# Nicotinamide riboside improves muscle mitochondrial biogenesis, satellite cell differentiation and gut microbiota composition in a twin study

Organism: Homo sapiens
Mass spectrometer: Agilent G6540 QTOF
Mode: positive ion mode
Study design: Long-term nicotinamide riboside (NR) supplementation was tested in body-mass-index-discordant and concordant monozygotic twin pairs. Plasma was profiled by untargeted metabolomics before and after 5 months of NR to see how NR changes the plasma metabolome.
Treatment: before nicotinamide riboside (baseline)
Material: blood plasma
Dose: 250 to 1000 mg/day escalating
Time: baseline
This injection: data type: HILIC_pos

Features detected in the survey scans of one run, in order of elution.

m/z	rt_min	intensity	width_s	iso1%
123.085	8.54	6.5e2	15	-
312.363	8.54	5.4e2	11	-
143.118	8.55	5.2e2	16	-
323.934	8.55	4.3e2	9	-
145.076	8.56	5.9e2	16	-
275.934	8.56	5.4e2	2	-
364.339	8.57	6.1e2	6	-
199.140	8.57	5.0e2	4	-
255.944	8.58	8.0e2	12	-
239.150	8.58	5.7e2	13	-
437.341	8.59	5.2e2	7	-
413.268	8.59	3.8e2	9	-
226.179	8.61	6.0e2	2	-
284.293	8.61	4.8e2	4	-
142.097	8.61	4.8e2	16	-
538.538	8.62	4.9e2	9	-
212.143	8.63	5.9e2	8	-
184.144	8.63	4.8e2	6	-
139.051	8.63	4.4e2	3	-
679.512	8.63	4.0e2	9	-
199.129	8.64	8.8e2	4	-
226.160	8.64	5.5e2	9	-
211.002	8.66	5.9e2	7	-
243.286	8.66	5.2e2	7	-
271.915	8.67	4.2e2	6	-
658.510	8.67	3.8e2	7	-
199.138	8.69	6.0e2	4	-
483.407	8.69	4.4e2	12	-
90.935	8.69	4.4e2	11	-
229.197	8.70	4.7e2	5	-
336.323	8.71	6.5e2	20	-
136.931	8.72	6.3e2	11	-
111.055	8.72	5.8e2	6	-
177.958	8.73	8.0e2	6	-
395.356	8.73	4.2e2	12	-
439.382	8.74	4.6e2	4	-
323.933	8.76	3.8e2	10	-
284.295	8.77	8.8e2	13	-
439.379	8.77	4.1e2	7	-
218.983	8.79	8.1e2	37	-
208.133	8.79	7.7e2	18	-
195.186	8.79	4.8e2	5	-
282.905	8.80	5.5e2	2	-
165.111	8.80	4.7e2	7	-
364.339	8.81	6.1e2	11	-
139.049	8.82	4.1e2	12	-
664.453	8.83	6.1e2	2	-
428.336	8.83	4.9e2	9	-
143.117	8.84	6.0e2	9	-
172.956	8.84	4.9e2	15	-
229.200	8.84	4.8e2	5	-
243.287	8.84	4.6e2	7	-
227.175	8.85	5.8e2	5	-
124.038	8.85	3.9e2	4	-
422.327	8.86	3.9e2	10	-
199.132	8.87	6.3e2	14	-
226.158	8.87	5.4e2	9	-
235.000	8.89	1.1e3	21	-
537.535	8.89	8.1e2	27	-
136.931	8.89	6.0e2	6	-
312.365	8.89	5.2e2	4	-
239.082	8.89	4.8e2	9	-
251.185	8.89	3.8e2	6	-
540.444	8.89	3.7e2	8	-
272.234	8.90	6.2e2	13	-
322.286	8.90	5.4e2	18	-
378.322	8.90	3.8e2	9	-
213.197	8.91	3.9e2	5	-
195.186	8.92	5.3e2	10	-
584.473	8.92	4.4e2	31	-
165.111	8.92	4.0e2	7	-
212.143	8.93	5.7e2	7	-
137.070	8.94	5.0e2	6	-
214.181	8.94	4.7e2	12	-
273.252	8.94	4.2e2	6	-
229.197	8.95	5.7e2	15	-
428.337	8.97	4.6e2	18	-
364.340	8.97	3.9e2	21	-
483.405	8.97	3.8e2	4	-
143.117	8.98	5.7e2	4	-
227.177	8.98	5.1e2	3	-
275.933	8.99	4.3e2	7	-
226.159	9.00	4.9e2	17	-
226.180	9.01	4.4e2	9	-
145.985	9.02	6.7e2	5	-
413.266	9.02	4.9e2	25	-
199.135	9.02	4.6e2	4	-
152.947	9.02	4.4e2	20	-
203.064	9.03	6.3e2	18	-
211.087	9.03	4.2e2	11	-
193.973	9.05	6.2e2	5	-
556.442	9.05	5.2e2	38	-
172.957	9.05	5.2e2	29	-
273.254	9.05	4.2e2	12	-
272.232	9.05	4.1e2	12	-
214.918	9.05	3.8e2	11	-
288.290	9.06	1.3e3	34	-
208.134	9.06	7.0e2	7	-
111.055	9.06	6.0e2	20	-
225.130	9.07	5.9e2	4	-
